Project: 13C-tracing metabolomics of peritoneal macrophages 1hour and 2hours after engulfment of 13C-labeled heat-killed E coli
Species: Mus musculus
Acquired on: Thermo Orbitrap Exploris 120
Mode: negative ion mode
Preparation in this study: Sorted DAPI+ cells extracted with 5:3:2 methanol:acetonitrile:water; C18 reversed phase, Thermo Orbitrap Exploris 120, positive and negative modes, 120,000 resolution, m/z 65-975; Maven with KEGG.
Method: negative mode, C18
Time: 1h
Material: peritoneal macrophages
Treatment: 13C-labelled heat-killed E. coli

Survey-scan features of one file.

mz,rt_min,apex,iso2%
305.216,1.96,6.0e5,-
361.242,1.96,1.2e5,-
386.237,1.96,1.2e5,-
165.056,1.96,1.1e5,-
219.088,1.96,1.0e5,-
582.378,1.97,3.4e5,-
533.289,1.97,2.9e5,-
284.223,1.97,2.8e5,-
405.268,1.97,2.4e5,-
332.174,1.97,2.2e5,-
291.160,1.97,1.8e5,-
93.001,1.97,1.3e5,-
155.108,1.97,1.2e5,-
287.186,1.97,1.1e5,-
93.824,1.97,1.0e5,-
483.273,1.97,4.5e5,-
454.353,1.97,3.6e5,-
452.346,1.97,2.6e5,-
269.176,1.97,1.6e5,-
450.339,1.97,1.5e5,-
125.900,1.97,1.1e5,-
387.287,1.98,2.3e5,-
583.325,1.98,2.0e5,-
81.296,1.98,1.9e5,-
327.218,1.98,1.8e5,-
385.140,1.98,1.7e5,-
657.214,1.98,1.5e5,-
393.172,1.98,6.6e5,-
401.302,1.98,6.2e5,-
673.358,1.98,3.5e5,-
337.184,1.98,3.2e5,-
963.408,1.98,2.1e5,-
465.102,1.98,1.6e5,-
343.070,1.98,1.0e5,-
609.214,1.99,9.7e5,-
421.227,1.99,9.2e5,-
651.376,1.99,8.7e5,-
733.457,1.99,6.8e5,17
709.366,1.99,4.4e5,-
637.360,1.99,4.1e5,-
407.187,1.99,3.5e5,-
835.480,1.99,3.1e5,-
81.296,1.99,2.7e5,-
659.342,1.99,2.0e5,-
227.108,1.99,1.8e5,-
841.579,1.99,1.2e5,-
228.169,1.99,1.2e5,-
272.169,1.99,9.0e4,-
229.181,1.99,7.2e5,-
383.143,1.99,5.1e5,-
323.190,1.99,3.7e5,-
659.230,1.99,1.7e5,-
285.065,1.99,1.2e5,-
343.995,1.99,1.0e5,-
779.564,1.99,9.6e4,-
441.253,2.00,9.1e5,-
515.309,2.00,2.0e5,-
297.047,2.00,1.8e5,-
80.002,2.00,1.2e5,-
303.200,2.00,1.1e5,-
485.279,2.00,3.5e5,-
329.233,2.00,3.3e5,-
535.304,2.00,3.1e5,-
331.176,2.00,1.0e5,-
412.171,2.01,2.1e5,-
529.305,2.01,1.7e5,-
289.054,2.01,1.6e5,-
426.187,2.01,1.4e5,-
371.226,2.01,1.3e5,-
93.824,2.01,1.2e5,-
367.231,2.01,9.6e4,-
271.192,2.01,3.5e5,-
699.246,2.01,3.4e5,-
397.158,2.01,3.0e5,-
215.051,2.01,2.1e5,-
403.196,2.01,1.4e5,-
375.316,2.01,1.3e5,-
389.255,2.01,1.3e5,-
448.167,2.01,1.1e5,-
373.278,2.01,9.4e4,-
341.044,2.01,5.0e5,-
439.125,2.01,5.0e5,-
473.403,2.01,4.4e5,-
305.067,2.01,4.4e5,-
747.473,2.01,4.0e5,-
66.591,2.01,3.5e5,-
723.382,2.01,3.5e5,-
366.088,2.01,2.2e5,-
665.391,2.01,1.9e5,-
679.407,2.01,1.4e5,-
461.751,2.01,1.3e5,-
84.800,2.01,1.2e5,-
287.223,2.01,1.1e5,-
134.865,2.01,1.1e5,-
305.176,2.02,3.5e5,-
442.799,2.02,1.7e5,-
161.022,2.02,1.7e5,-
343.041,2.02,1.7e5,-
134.897,2.02,1.2e5,-
411.242,2.02,1.1e5,-
